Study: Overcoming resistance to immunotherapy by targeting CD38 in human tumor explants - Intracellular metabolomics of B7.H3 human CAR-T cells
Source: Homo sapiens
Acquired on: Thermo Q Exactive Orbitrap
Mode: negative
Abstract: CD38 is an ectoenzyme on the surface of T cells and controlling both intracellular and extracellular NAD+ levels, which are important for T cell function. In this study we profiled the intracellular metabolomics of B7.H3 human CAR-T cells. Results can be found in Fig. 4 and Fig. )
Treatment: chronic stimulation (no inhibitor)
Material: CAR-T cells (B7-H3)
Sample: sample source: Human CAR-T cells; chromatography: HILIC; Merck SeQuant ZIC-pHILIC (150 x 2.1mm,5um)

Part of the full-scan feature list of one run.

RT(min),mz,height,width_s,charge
18.27,603.771,2.6e5,8,-
18.27,611.760,2.3e5,6,1
18.27,664.741,2.1e5,7,1
18.27,778.694,1.9e5,8,-
18.27,803.694,1.9e5,7,-
18.27,978.615,1.9e5,7,-
18.29,472.808,1.1e6,14,1
18.29,424.828,6.5e5,11,1
18.29,94.993,5.4e5,23,-
18.29,872.650,3.2e5,8,-
18.29,619.746,2.7e5,8,-
18.29,697.728,2.5e5,8,1
18.29,672.728,2.5e5,6,1
18.29,161.957,2.4e5,13,-
18.29,652.732,2.4e5,8,1
18.29,391.842,2.1e5,9,-
18.29,516.797,1.8e5,12,-
18.31,156.952,7.8e5,18,-
18.31,660.719,3.8e5,14,1
18.31,766.686,2.8e5,11,1
18.31,477.810,2.3e5,9,-
18.31,594.746,2.3e5,17,-
18.31,304.869,2.2e5,15,-
18.31,888.624,1.9e5,9,-
18.31,591.762,1.8e5,9,1
18.31,485.797,1.8e5,9,-
18.31,680.717,1.8e5,11,1
18.33,194.908,5.6e5,14,-
18.33,554.754,5.4e5,20,-
18.33,154.915,2.4e5,15,-
18.33,141.973,2.3e5,20,-
18.33,134.973,2.1e5,12,-
18.33,782.659,2.0e5,15,-
18.33,607.736,1.9e5,11,-
18.33,627.733,1.9e5,7,1
18.33,599.749,1.8e5,9,1
18.35,72.970,9.2e5,19,-
18.37,448.789,1.0e6,19,-
18.37,342.825,9.9e5,18,-
18.37,382.818,9.9e5,18,1
18.37,488.782,6.1e5,19,-
18.37,198.905,6.1e5,14,-
18.37,676.695,2.7e5,11,1
18.37,440.802,2.2e5,14,1
18.37,278.851,1.9e5,12,-
18.37,668.705,1.7e5,11,1
18.39,276.853,8.5e5,13,-
18.39,236.861,6.7e5,13,-
18.39,570.728,2.9e5,15,-
18.39,450.787,2.2e5,18,-
18.39,344.823,2.2e5,17,-
18.39,358.799,2.1e5,14,-
18.41,398.792,3.2e5,13,-
18.43,464.763,4.1e5,15,-
18.43,504.755,2.9e5,15,-
18.55,166.054,4.9e5,31,-
18.61,94.993,7.7e5,24,-
18.81,94.993,8.2e5,8,-
18.93,140.978,1.7e6,5,-
18.93,166.957,1.5e6,5,-
18.93,334.896,1.4e6,36,-
18.93,400.868,1.4e6,17,1
18.93,294.903,1.2e6,33,1
18.93,206.950,9.6e5,5,-
18.93,367.882,6.1e5,5,1
18.93,347.885,6.1e5,5,-
18.93,312.914,4.6e5,25,-
18.93,96.988,4.1e5,5,-
18.93,440.860,3.7e5,22,-
18.93,612.798,3.0e5,5,-
18.93,506.831,2.4e5,6,-
18.93,272.921,2.3e5,5,-
18.93,546.824,1.8e5,5,-
18.97,166.054,4.5e5,40,-
19.11,94.993,9.0e5,18,-
19.15,83.025,3.3e5,5,-
19.25,120.972,3.7e5,91,-
19.29,83.025,3.4e5,5,-
19.37,83.025,1.7e5,5,-
19.48,91.022,4.0e5,9,-
19.56,83.025,4.4e5,5,-
19.56,100.004,2.0e5,5,-
19.56,99.020,1.9e5,5,-
19.56,96.009,1.8e5,5,-
19.60,91.022,3.8e5,7,-
19.68,94.993,1.1e6,13,-
19.72,83.025,3.7e5,5,-
19.72,99.020,1.9e5,5,-
19.72,100.004,1.8e5,7,-
19.78,94.993,1.0e6,8,-
